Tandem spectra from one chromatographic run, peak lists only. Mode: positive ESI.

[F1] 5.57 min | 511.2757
(149.095,1921)|(171.142,3930)|(175.149,2009)|(190.870,2663)|(213.122,2009)|(277.179,1921)|(336.181,3012)|(341.133,2445)|(435.273,1965)|(446.200,2270)|(495.758,2052)|(508.783,2184)|(509.325,2184)|(511.275,9999)

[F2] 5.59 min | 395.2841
(147.003,1149)|(201.127,1466)|(251.155,1466)|(252.133,1293)|(258.158,1810)|(298.194,1322)|(325.246,1178)|(333.184,1407)|(353.282,1265)|(379.321,3850)|(380.328,1207)|(385.152,1581)|(393.267,1925)|(395.287,9999)

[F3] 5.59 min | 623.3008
(133.105,2700)|(150.105,3103)|(173.109,2988)|(175.112,2873)|(199.797,3332)|(241.104,3047)|(278.214,3047)|(279.240,3332)|(286.283,2988)|(287.280,3217)|(399.236,3447)|(620.332,3161)|(621.406,4482)|(623.300,9999)

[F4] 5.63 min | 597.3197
(133.098,1337)|(135.119,1471)|(347.211,1363)|(355.163,1471)|(393.083,1363)|(434.307,1604)|(453.313,1444)|(489.935,1631)|(519.266,1444)|(532.305,1498)|(550.528,1363)|(594.322,1952)|(595.342,4331)|(597.322,9999)

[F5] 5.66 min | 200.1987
(113.980,991)|(114.092,881)|(123.115,881)|(140.165,771)|(141.843,969)|(143.107,815)|(144.035,1101)|(163.150,1035)|(167.055,881)|(171.179,969)|(183.170,925)|(193.187,749)|(198.188,881)|(200.199,9999)

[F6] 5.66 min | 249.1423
(115.961,4492)|(120.087,3388)|(154.032,4914)|(163.046,3388)|(165.085,3388)|(185.132,6103)|(189.123,3813)|(204.138,3813)|(207.135,3982)|(210.085,4238)|(210.992,3813)|(222.148,3559)|(247.121,6186)|(249.145,9999)

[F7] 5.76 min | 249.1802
(107.088,2070)|(124.005,1938)|(135.053,2114)|(152.043,1763)|(162.104,1850)|(164.115,1717)|(185.129,2951)|(200.103,2026)|(203.078,1498)|(206.157,1938)|(213.142,2026)|(220.161,2026)|(238.118,2379)|(249.184,9999)

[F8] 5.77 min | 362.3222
(163.148,751)|(177.093,869)|(179.187,736)|(202.892,795)|(233.080,707)|(239.102,898)|(313.798,692)|(323.200,707)|(325.259,766)|(326.303,1723)|(343.235,751)|(344.314,4741)|(345.321,2268)|(362.326,9999)

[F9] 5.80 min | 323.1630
(103.053,2383)|(131.048,2331)|(160.064,2280)|(167.068,2280)|(168.094,2280)|(205.241,2849)|(217.158,2486)|(259.208,2695)|(269.125,2435)|(281.169,2383)|(292.019,2435)|(321.111,9999)|(321.178,2641)|(321.204,4714)

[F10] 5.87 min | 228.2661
(95.085,1499)|(114.093,1560)|(121.105,1467)|(128.094,1529)|(129.055,1315)|(133.919,1499)|(141.912,1835)|(151.143,1590)|(176.123,2048)|(194.129,1467)|(203.122,1529)|(220.948,1437)|(221.152,1957)|(228.268,9999)

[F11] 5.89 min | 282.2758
(111.115,1159)|(121.033,1482)|(124.118,1428)|(124.846,1294)|(141.126,1455)|(167.071,1186)|(193.129,1294)|(224.214,1590)|(253.279,1186)|(264.270,2075)|(266.179,1348)|(267.284,1348)|(280.199,1159)|(282.278,9999)

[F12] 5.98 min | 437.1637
(128.839,8065)|(151.881,8768)|(206.120,7366)|(262.710,7191)|(271.181,9292)|(321.171,7890)|(331.240,7541)|(361.194,9999)|(412.144,7366)|(414.139,7716)|(434.755,9292)|(435.149,7366)|(435.241,7191)|(435.277,7366)

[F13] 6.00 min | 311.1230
(139.006,1306)|(142.939,2639)|(194.118,1528)|(205.195,1306)|(237.293,1333)|(251.199,1361)|(264.180,1361)|(271.168,1444)|(280.119,1417)|(291.201,1333)|(292.969,1417)|(297.147,1611)|(309.144,1222)|(311.126,9999)

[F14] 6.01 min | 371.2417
(94.126,1806)|(171.099,1701)|(189.117,1256)|(223.071,1256)|(227.122,1780)|(238.828,1623)|(287.115,1413)|(318.143,1388)|(336.221,1256)|(343.158,1388)|(349.231,2408)|(356.229,1466)|(369.281,2644)|(371.243,9999)

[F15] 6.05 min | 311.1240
(99.079,1747)|(142.942,2088)|(163.107,1712)|(167.140,1883)|(249.976,1506)|(267.167,1883)|(275.200,1712)|(291.193,2261)|(295.223,1815)|(296.245,1815)|(309.120,1576)|(309.187,1540)|(309.210,1540)|(311.123,9999)

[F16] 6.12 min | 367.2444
(164.130,786)|(179.000,786)|(261.121,786)|(264.147,786)|(276.202,820)|(282.292,803)|(321.239,2074)|(321.278,820)|(325.221,853)|(329.182,870)|(336.717,936)|(365.134,6352)|(365.258,920)|(367.247,9999)

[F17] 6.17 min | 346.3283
(95.085,341)|(164.079,322)|(165.126,334)|(215.178,316)|(263.240,631)|(283.045,316)|(291.288,359)|(307.162,385)|(310.312,1332)|(327.270,391)|(327.303,316)|(328.322,1728)|(329.327,587)|(346.331,9999)

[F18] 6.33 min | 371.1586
(96.018,1382)|(142.097,1256)|(173.061,1206)|(284.994,1181)|(315.156,1306)|(337.320,1306)|(339.253,1306)|(351.213,1658)|(351.306,1282)|(353.230,1181)|(359.285,1432)|(369.273,2712)|(369.428,1507)|(371.162,9999)

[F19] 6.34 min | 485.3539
(124.071,1479)|(203.014,1608)|(227.126,1672)|(308.294,9999)|(309.298,2475)|(336.137,1769)|(349.231,1704)|(350.210,1832)|(379.168,1511)|(406.181,1736)|(415.675,1543)|(427.259,3120)|(437.177,1543)|(461.930,1672)

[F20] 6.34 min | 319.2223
(84.061,7030)|(109.104,8747)|(155.059,5778)|(198.129,7186)|(222.097,6873)|(226.120,5934)|(237.139,6247)|(259.163,5465)|(261.141,5934)|(263.109,6247)|(289.192,5465)|(317.113,6404)|(317.163,6560)|(317.210,9999)

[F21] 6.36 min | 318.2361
(119.953,1551)|(121.103,1837)|(127.051,1551)|(149.066,1673)|(177.130,1632)|(198.179,1388)|(226.120,2817)|(275.125,1470)|(294.169,1714)|(299.305,2041)|(301.207,1919)|(302.215,1959)|(316.167,1551)|(318.241,9999)

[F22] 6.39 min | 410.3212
(95.087,1737)|(126.081,1783)|(177.114,2065)|(279.240,1877)|(300.163,2488)|(323.203,1783)|(343.235,2207)|(369.142,1877)|(371.164,3051)|(371.191,2019)|(371.705,1737)|(408.247,1737)|(408.322,1783)|(410.320,9999)

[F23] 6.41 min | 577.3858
(143.887,909)|(180.104,969)|(267.196,948)|(282.255,909)|(356.672,1265)|(365.134,2154)|(391.226,948)|(426.198,1047)|(433.274,1166)|(561.345,929)|(568.659,1047)|(573.687,1008)|(575.357,1067)|(577.387,9999)

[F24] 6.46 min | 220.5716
(137.060,6830)|(141.069,7499)|(161.096,8832)|(165.057,9164)|(173.145,8334)|(175.112,7499)|(180.893,6166)|(181.931,6332)|(193.126,6332)|(197.247,6000)|(200.053,6498)|(201.090,9999)|(218.125,7167)|(218.152,6664)

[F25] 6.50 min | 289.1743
(94.889,3610)|(111.113,2917)|(131.922,3332)|(146.113,3681)|(176.162,3056)|(202.170,2986)|(205.109,2778)|(229.747,2986)|(233.229,2846)|(251.177,3056)|(253.225,3264)|(287.270,3889)|(287.313,3681)|(289.176,9999)

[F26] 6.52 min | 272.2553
(109.102,1898)|(111.115,2453)|(127.008,2871)|(137.018,2314)|(151.114,1898)|(208.208,2268)|(251.173,2453)|(254.245,2453)|(255.195,2037)|(255.237,2037)|(256.252,2453)|(270.221,1991)|(270.312,9999)|(272.259,4814)

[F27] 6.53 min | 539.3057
(207.106,556)|(227.199,828)|(228.203,804)|(236.178,674)|(268.017,651)|(293.217,568)|(314.863,651)|(332.929,615)|(522.324,627)|(523.375,568)|(528.820,604)|(536.823,2993)|(537.337,9999)|(539.314,4650)

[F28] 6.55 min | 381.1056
(114.951,1864)|(127.031,2273)|(209.096,2318)|(226.000,1999)|(250.729,2546)|(271.145,2500)|(297.105,2136)|(297.692,1954)|(331.301,2136)|(333.700,1999)|(358.181,2318)|(379.146,1954)|(379.172,2091)|(381.111,9999)

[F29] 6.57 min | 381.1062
(165.093,4597)|(173.093,5402)|(246.305,4481)|(309.294,4827)|(320.280,5056)|(337.152,5285)|(343.228,5631)|(356.751,5285)|(358.193,5514)|(362.966,4597)|(365.298,4597)|(371.249,4597)|(379.264,4597)|(381.111,9999)

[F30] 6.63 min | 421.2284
(105.038,606)|(106.038,748)|(140.024,697)|(183.057,606)|(259.089,606)|(260.173,632)|(270.221,658)|(299.277,555)|(321.148,1097)|(364.203,619)|(419.184,645)|(419.270,671)|(419.302,542)|(421.232,9999)

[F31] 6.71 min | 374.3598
(137.133,695)|(203.156,890)|(211.168,765)|(273.263,654)|(292.067,834)|(331.189,1001)|(331.309,751)|(338.334,709)|(351.280,654)|(355.275,640)|(356.357,1196)|(372.165,820)|(372.338,1071)|(374.364,9999)

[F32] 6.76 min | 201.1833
(103.075,3364)|(121.090,3908)|(139.132,3908)|(143.999,4182)|(147.084,4455)|(159.960,4545)|(181.003,3545)|(185.088,2910)|(201.183,9999)

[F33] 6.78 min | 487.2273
(118.073,238)|(142.938,1107)|(171.113,247)|(242.999,242)|(277.789,266)|(310.308,641)|(341.898,242)|(352.318,361)|(383.271,323)|(407.289,318)|(444.847,247)|(468.999,257)|(485.117,413)|(487.231,9999)

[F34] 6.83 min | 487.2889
(107.010,804)|(151.095,789)|(171.098,833)|(237.115,833)|(239.148,1213)|(240.155,848)|(257.258,1169)|(310.306,1418)|(397.233,833)|(407.335,9999)|(408.334,2236)|(409.334,1374)|(442.185,1125)|(485.102,1286)

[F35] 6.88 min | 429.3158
(222.967,1063)|(311.295,1104)|(312.290,1146)|(324.329,1395)|(338.107,979)|(357.229,1166)|(386.153,1000)|(387.210,1042)|(405.456,1229)|(407.300,1291)|(409.256,917)|(427.243,917)|(427.397,917)|(429.317,9999)

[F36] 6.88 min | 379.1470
(111.040,746)|(157.978,635)|(227.055,666)|(291.217,682)|(319.162,778)|(321.235,889)|(338.228,714)|(345.266,746)|(358.780,825)|(361.288,809)|(373.023,746)|(377.227,904)|(377.261,936)|(379.152,9999)

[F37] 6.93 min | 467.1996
(227.048,637)|(227.202,637)|(303.233,743)|(304.180,704)|(307.271,916)|(333.937,837)|(373.204,584)|(385.270,651)|(417.215,916)|(455.243,651)|(462.427,664)|(464.303,1169)|(465.312,1075)|(467.204,9999)

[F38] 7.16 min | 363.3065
(91.054,975)|(98.972,932)|(167.114,1102)|(169.198,975)|(170.837,1334)|(177.112,1377)|(191.156,932)|(195.123,9999)|(223.794,1017)|(275.267,1059)|(319.219,953)|(353.757,932)|(361.364,3918)|(363.309,5253)

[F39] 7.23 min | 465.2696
(127.156,984)|(135.053,1033)|(177.109,984)|(186.091,918)|(223.060,1213)|(255.232,1476)|(260.006,984)|(299.060,1049)|(372.100,934)|(394.220,901)|(433.249,984)|(462.264,901)|(463.305,2771)|(465.274,9999)

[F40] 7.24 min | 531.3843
(122.009,391)|(175.146,443)|(188.106,409)|(254.893,452)|(255.227,487)|(283.269,452)|(288.272,391)|(341.283,452)|(356.727,513)|(429.301,391)|(495.377,435)|(496.250,478)|(520.822,513)|(531.383,9999)

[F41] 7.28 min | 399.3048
(139.006,363)|(227.129,370)|(259.153,597)|(266.777,355)|(361.235,431)|(367.271,506)|(368.268,423)|(371.141,355)|(377.279,423)|(377.866,332)|(380.766,377)|(383.275,446)|(397.298,582)|(399.308,9999)

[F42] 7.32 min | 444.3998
(109.104,305)|(123.120,279)|(305.824,289)|(311.292,1673)|(312.296,697)|(314.143,294)|(325.307,305)|(329.201,382)|(331.218,284)|(369.292,315)|(425.375,269)|(433.697,269)|(442.323,284)|(444.406,9999)

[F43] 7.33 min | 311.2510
(128.056,749)|(128.148,749)|(206.117,749)|(220.280,802)|(221.099,856)|(224.116,1622)|(230.895,873)|(259.243,767)|(268.223,749)|(289.121,784)|(297.699,767)|(309.129,784)|(309.203,2068)|(311.254,9999)

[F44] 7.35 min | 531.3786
(147.116,652)|(175.115,938)|(188.101,906)|(255.221,715)|(261.939,731)|(280.946,684)|(291.241,763)|(307.201,954)|(316.157,699)|(349.283,747)|(434.207,699)|(451.321,1033)|(529.367,3259)|(531.386,9999)

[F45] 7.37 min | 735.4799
(179.936,1805)|(213.119,1772)|(238.167,1805)|(241.054,1605)|(249.140,1705)|(306.169,1739)|(406.310,1805)|(408.113,1705)|(408.363,1672)|(442.814,1772)|(607.653,1739)|(732.458,4648)|(733.469,4079)|(735.484,9999)

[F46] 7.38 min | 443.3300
(124.111,631)|(129.837,620)|(191.022,544)|(194.074,707)|(214.100,511)|(258.161,522)|(296.694,609)|(301.710,533)|(311.295,947)|(378.835,631)|(411.740,566)|(441.291,881)|(441.327,773)|(443.333,9999)

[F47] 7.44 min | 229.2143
(77.904,2136)|(101.061,2264)|(103.075,2008)|(117.041,1410)|(117.091,2008)|(125.093,1709)|(131.111,1752)|(149.134,1666)|(167.140,2350)|(173.148,2307)|(209.027,1581)|(209.183,1538)|(212.205,1666)|(229.213,9999)

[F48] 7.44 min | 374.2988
(121.052,1107)|(138.961,788)|(151.072,769)|(152.898,826)|(236.294,826)|(247.080,938)|(305.255,1257)|(318.199,844)|(319.176,994)|(329.250,957)|(332.298,1520)|(346.343,882)|(367.313,957)|(374.303,9999)

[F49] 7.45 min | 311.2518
(113.079,1138)|(117.132,1269)|(149.129,1111)|(153.117,1190)|(191.928,1031)|(207.109,1058)|(221.217,1376)|(264.244,1058)|(265.225,1058)|(272.296,1111)|(275.257,1031)|(297.229,1058)|(309.167,2090)|(311.253,9999)

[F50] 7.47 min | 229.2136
(95.088,6250)|(97.100,8751)|(108.015,9999)|(135.110,6250)|(158.965,5468)|(173.155,7498)|(186.140,4844)|(207.161,6877)|(208.139,8435)|(209.145,3907)|(213.148,6877)

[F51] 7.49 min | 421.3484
(123.113,3806)|(127.152,2968)|(133.089,3095)|(172.989,3420)|(177.114,3613)|(183.210,3354)|(239.149,9481)|(334.260,3095)|(353.050,3161)|(355.291,3484)|(401.330,3161)|(414.077,4065)|(419.276,3291)|(421.355,9999)

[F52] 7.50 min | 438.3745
(254.195,6371)|(263.142,6152)|(265.027,4943)|(271.262,5053)|(273.167,4394)|(291.305,4394)|(299.250,4614)|(316.295,5053)|(400.122,4614)|(409.191,5165)|(421.354,7802)|(422.356,4504)|(423.281,4724)|(436.303,9999)

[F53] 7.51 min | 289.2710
(104.971,521)|(107.073,9999)|(127.145,4687)|(177.064,3542)|(183.211,3645)|(203.087,3332)|(205.123,4375)|(227.757,5000)|(245.153,3750)|(247.161,1562)|(249.206,1250)|(271.249,4375)|(287.185,3855)|(289.270,4062)

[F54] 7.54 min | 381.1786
(78.894,1278)|(119.016,1229)|(135.057,1032)|(303.303,1450)|(311.777,1204)|(351.287,1450)|(357.308,1056)|(360.290,1229)|(377.928,1007)|(379.210,1032)|(379.303,1179)|(379.332,1278)|(379.396,1032)|(381.183,9999)

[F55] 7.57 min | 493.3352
(219.079,5905)|(222.985,5566)|(269.234,6588)|(277.218,6588)|(317.209,5450)|(326.774,5450)|(394.802,5227)|(395.217,5339)|(395.735,6703)|(402.990,5678)|(427.201,8974)|(471.329,5678)|(490.801,9999)|(491.328,7497)

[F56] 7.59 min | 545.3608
(147.082,962)|(163.112,849)|(271.118,944)|(289.074,1056)|(291.111,925)|(328.384,1019)|(347.211,906)|(368.371,906)|(409.204,1302)|(418.256,1019)|(460.255,981)|(524.398,981)|(543.415,1113)|(545.364,9999)

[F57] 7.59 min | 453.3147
(166.996,965)|(177.122,926)|(190.906,772)|(201.152,1081)|(282.155,868)|(299.174,926)|(319.336,772)|(325.282,830)|(340.214,1120)|(422.242,946)|(435.375,850)|(451.301,5019)|(451.382,792)|(453.316,9999)

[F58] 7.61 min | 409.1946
(138.987,887)|(235.242,909)|(239.237,1042)|(242.161,1396)|(245.125,1108)|(249.872,776)|(308.223,1108)|(368.301,1108)|(369.216,909)|(391.340,776)|(393.343,865)|(407.263,1108)|(407.304,1575)|(409.200,9999)

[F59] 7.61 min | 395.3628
(107.088,2680)|(123.113,3725)|(126.939,2744)|(145.103,2942)|(235.132,2942)|(247.211,2810)|(263.271,3203)|(339.201,2876)|(353.284,8236)|(375.286,2942)|(393.208,3137)|(393.272,3137)|(393.339,2942)|(395.362,9999)

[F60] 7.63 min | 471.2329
(144.939,536)|(157.090,514)|(217.083,666)|(277.105,470)|(309.286,699)|(353.386,547)|(380.261,579)|(391.273,481)|(438.280,568)|(452.306,634)|(455.395,590)|(468.308,481)|(469.252,568)|(471.234,9999)

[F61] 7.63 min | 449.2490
(129.060,510)|(138.977,442)|(157.104,442)|(168.091,625)|(258.196,596)|(335.972,452)|(369.157,567)|(369.298,9999)|(369.341,471)|(370.296,1202)|(381.302,519)|(409.201,817)|(416.259,510)|(447.184,461)

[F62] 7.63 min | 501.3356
(118.996,1399)|(210.119,1846)|(239.236,1786)|(262.122,1428)|(307.200,1488)|(331.210,1548)|(359.281,1428)|(436.128,1548)|(437.235,1459)|(465.367,1459)|(496.857,1577)|(498.309,1399)|(499.379,3183)|(501.342,9999)

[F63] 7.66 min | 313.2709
(113.079,3420)|(127.111,4123)|(135.043,3508)|(149.059,4211)|(150.070,5000)|(177.058,3772)|(205.194,5703)|(207.118,3332)|(257.240,5000)|(305.688,3508)|(311.157,3684)|(311.221,3508)|(311.249,7983)|(313.273,9999)

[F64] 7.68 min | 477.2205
(121.013,981)|(207.038,959)|(369.295,1050)|(372.231,1506)|(376.888,959)|(408.933,1233)|(429.359,936)|(435.285,936)|(457.399,959)|(474.237,1666)|(474.306,1027)|(475.286,1484)|(475.401,936)|(477.226,9999)

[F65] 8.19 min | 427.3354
(131.087,1048)|(141.178,1227)|(147.114,1023)|(243.020,1177)|(271.174,1637)|(285.098,1048)|(389.215,1714)|(390.228,1151)|(398.361,1125)|(406.799,1305)|(408.218,1125)|(408.375,1023)|(425.393,1279)|(427.339,9999)

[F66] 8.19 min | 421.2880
(95.085,1660)|(127.147,1776)|(149.020,1853)|(195.118,2085)|(218.926,1467)|(326.288,1621)|(340.266,1737)|(401.322,2008)|(406.274,2046)|(407.338,1969)|(419.189,2085)|(419.306,1815)|(419.321,2549)|(421.293,9999)

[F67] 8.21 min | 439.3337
(107.072,762)|(137.058,991)|(152.104,952)|(171.054,1181)|(232.121,952)|(361.333,1181)|(377.209,838)|(397.265,1047)|(398.043,1009)|(436.355,1009)|(437.232,1448)|(437.327,6039)|(437.419,1448)|(439.336,9999)

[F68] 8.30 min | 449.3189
(96.091,980)|(121.035,898)|(227.054,1183)|(255.116,837)|(273.276,1142)|(285.700,939)|(381.287,1837)|(382.297,1020)|(382.309,837)|(383.229,816)|(439.348,857)|(447.301,1245)|(447.391,837)|(449.325,9999)

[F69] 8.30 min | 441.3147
(107.031,903)|(135.080,1317)|(137.129,1268)|(164.199,1048)|(195.120,1097)|(215.181,1000)|(237.017,1634)|(249.011,1024)|(254.214,1146)|(326.274,975)|(392.330,1537)|(400.449,1171)|(439.326,3220)|(441.317,9999)

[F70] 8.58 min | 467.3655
(134.046,1119)|(135.051,1214)|(140.135,1214)|(209.114,976)|(215.091,976)|(230.801,1285)|(402.268,857)|(423.321,1691)|(430.342,1095)|(443.136,1095)|(465.163,1190)|(465.299,4428)|(465.348,1428)|(467.371,9999)

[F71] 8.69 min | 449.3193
(153.968,390)|(161.001,570)|(165.825,430)|(237.148,460)|(318.892,440)|(367.313,420)|(383.357,430)|(411.901,440)|(436.050,400)|(441.503,490)|(446.334,460)|(447.324,2490)|(447.373,400)|(449.323,9999)

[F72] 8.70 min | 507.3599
(157.018,415)|(253.120,460)|(294.169,415)|(296.330,370)|(309.276,352)|(339.803,379)|(353.263,352)|(406.458,388)|(437.223,343)|(447.311,406)|(489.921,433)|(505.365,1462)|(505.399,415)|(507.364,9999)

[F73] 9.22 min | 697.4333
(255.224,5247)|(352.321,5448)|(428.518,6536)|(614.095,6041)|(666.396,6436)|(687.034,5545)|(693.515,7923)|(693.791,5247)|(694.430,5247)|(694.465,5843)|(694.957,9999)|(695.473,8023)|(695.706,8613)|(695.762,5645)

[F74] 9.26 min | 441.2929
(163.069,1647)|(164.924,2208)|(176.064,2369)|(255.084,1606)|(305.128,1606)|(330.248,1847)|(372.178,1687)|(374.936,1647)|(380.700,2208)|(401.154,1687)|(438.489,1727)|(438.777,1847)|(439.345,1647)|(441.297,9999)

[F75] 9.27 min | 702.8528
(226.952,9999)|(228.967,2409)|(362.922,2954)|(430.921,4499)|(520.845,2500)|(566.884,4499)|(593.589,2409)|(633.432,3091)|(634.410,2455)|(660.123,2727)|(699.570,7045)|(700.382,2500)|(700.477,2546)|(700.760,2546)

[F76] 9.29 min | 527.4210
(226.955,1540)|(307.228,916)|(331.206,818)|(357.138,994)|(362.935,1014)|(378.296,955)|(389.861,780)|(490.908,1111)|(493.915,857)|(509.411,877)|(514.405,838)|(524.343,994)|(525.383,1501)|(527.427,9999)

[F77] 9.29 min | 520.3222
(226.961,3225)|(315.000,3791)|(392.246,3305)|(410.335,3708)|(450.228,3952)|(453.316,3466)|(453.791,3305)|(454.121,3386)|(486.332,3708)|(498.947,3791)|(517.367,5000)|(518.353,5161)|(518.395,7094)|(520.329,9999)

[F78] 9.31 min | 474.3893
(122.998,6705)|(137.139,6939)|(144.987,6705)|(210.105,6354)|(326.183,5765)|(391.313,9059)|(392.311,5998)|(457.449,7645)|(459.286,6822)|(471.328,9175)|(471.372,5765)|(472.271,7056)|(472.753,6115)|(474.387,9999)

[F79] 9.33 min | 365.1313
(90.975,962)|(158.967,1252)|(218.078,626)|(226.951,2595)|(243.113,565)|(243.915,626)|(252.835,443)|(284.957,443)|(285.777,641)|(326.083,473)|(362.053,504)|(362.697,489)|(363.243,595)|(365.136,9999)

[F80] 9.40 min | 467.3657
(118.998,1174)|(153.090,995)|(261.913,791)|(352.796,816)|(426.333,893)|(429.153,995)|(429.370,1964)|(430.379,1224)|(433.659,1250)|(448.477,1020)|(452.372,1174)|(465.281,969)|(465.371,944)|(467.365,9999)

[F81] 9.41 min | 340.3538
(132.946,1504)|(134.999,1382)|(149.830,2602)|(203.076,1748)|(268.271,1504)|(276.831,1178)|(301.153,1382)|(304.325,1748)|(305.059,1544)|(324.362,1382)|(325.946,1178)|(338.106,3374)|(338.342,2195)|(340.357,9999)

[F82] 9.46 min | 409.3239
(103.026,1518)|(137.130,2408)|(178.986,2776)|(205.851,2042)|(237.059,1047)|(261.224,995)|(266.949,1885)|(272.256,2303)|(301.191,1727)|(347.151,2408)|(393.304,2512)|(405.270,1256)|(407.220,419)|(409.328,9999)

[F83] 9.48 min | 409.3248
(171.061,3383)|(226.954,3908)|(240.908,2932)|(251.176,3083)|(266.171,3156)|(341.061,2932)|(343.130,2106)|(371.171,3008)|(406.717,2932)|(407.010,2180)|(407.208,2030)|(407.338,2707)|(409.326,9999)

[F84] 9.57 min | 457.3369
(121.105,2060)|(122.015,1832)|(203.899,2900)|(239.837,3205)|(336.176,1985)|(363.310,2595)|(387.142,2976)|(414.283,2595)|(416.274,2824)|(427.002,3281)|(431.233,1603)|(455.337,7939)|(457.336,9999)|(457.342,5419)

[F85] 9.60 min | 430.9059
(137.018,1136)|(158.964,2160)|(226.951,9999)|(228.950,726)|(294.936,1304)|(362.916,838)|(363.256,726)|(363.945,931)|(406.316,950)|(413.375,893)|(428.360,689)|(428.731,1117)|(429.238,707)|(429.322,1061)

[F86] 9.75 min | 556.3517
(90.077,1111)|(216.922,1677)|(303.198,828)|(353.907,929)|(420.881,1212)|(425.311,889)|(488.842,848)|(532.994,950)|(539.594,990)|(552.879,950)|(553.880,970)|(554.308,828)|(554.383,909)|(556.356,9999)

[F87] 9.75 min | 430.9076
(150.982,1467)|(158.824,1345)|(158.966,1376)|(165.091,917)|(171.020,1437)|(193.107,1284)|(226.953,9999)|(292.972,1101)|(312.318,1651)|(362.919,948)|(364.929,978)|(399.363,1315)|(429.326,3486)|(429.368,2966)

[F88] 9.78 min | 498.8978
(135.059,1594)|(158.962,2312)|(226.951,9999)|(248.220,1374)|(294.942,1999)|(329.268,1438)|(362.925,4751)|(370.866,2063)|(386.212,1312)|(457.326,1781)|(475.409,1312)|(476.405,1406)|(497.324,1282)|(497.383,3906)

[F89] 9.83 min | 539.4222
(158.960,942)|(184.879,1219)|(200.950,1246)|(266.010,1468)|(286.285,1219)|(401.222,1357)|(457.088,1136)|(536.358,1219)|(536.616,997)|(537.352,1302)|(537.465,1163)|(537.627,1191)|(537.876,2355)|(539.427,9999)

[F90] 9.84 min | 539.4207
(201.177,1038)|(215.248,925)|(217.092,1128)|(336.923,903)|(379.226,880)|(446.238,903)|(471.035,1038)|(473.133,1467)|(473.319,993)|(497.409,1016)|(536.360,1241)|(536.861,993)|(537.610,1693)|(539.426,9999)

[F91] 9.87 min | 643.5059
(132.905,2756)|(137.130,2221)|(226.955,3423)|(232.911,3554)|(255.230,2444)|(283.264,5375)|(454.232,2489)|(483.365,2400)|(598.394,2888)|(622.698,2311)|(640.465,2756)|(640.586,3911)|(641.605,5688)|(643.509,9999)

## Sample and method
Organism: Homo sapiens
Mass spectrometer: maXis
Preparation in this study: Moist swabs (50% ethanol), extracted in ethanol-water (1:1); reverse-phase C18 LC, ESI positive, Bruker maXis Impact MS/MS.
Material: skin swab
Clinical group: healthy
Method: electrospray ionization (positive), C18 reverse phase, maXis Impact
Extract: ethanol-water (1:1)
Data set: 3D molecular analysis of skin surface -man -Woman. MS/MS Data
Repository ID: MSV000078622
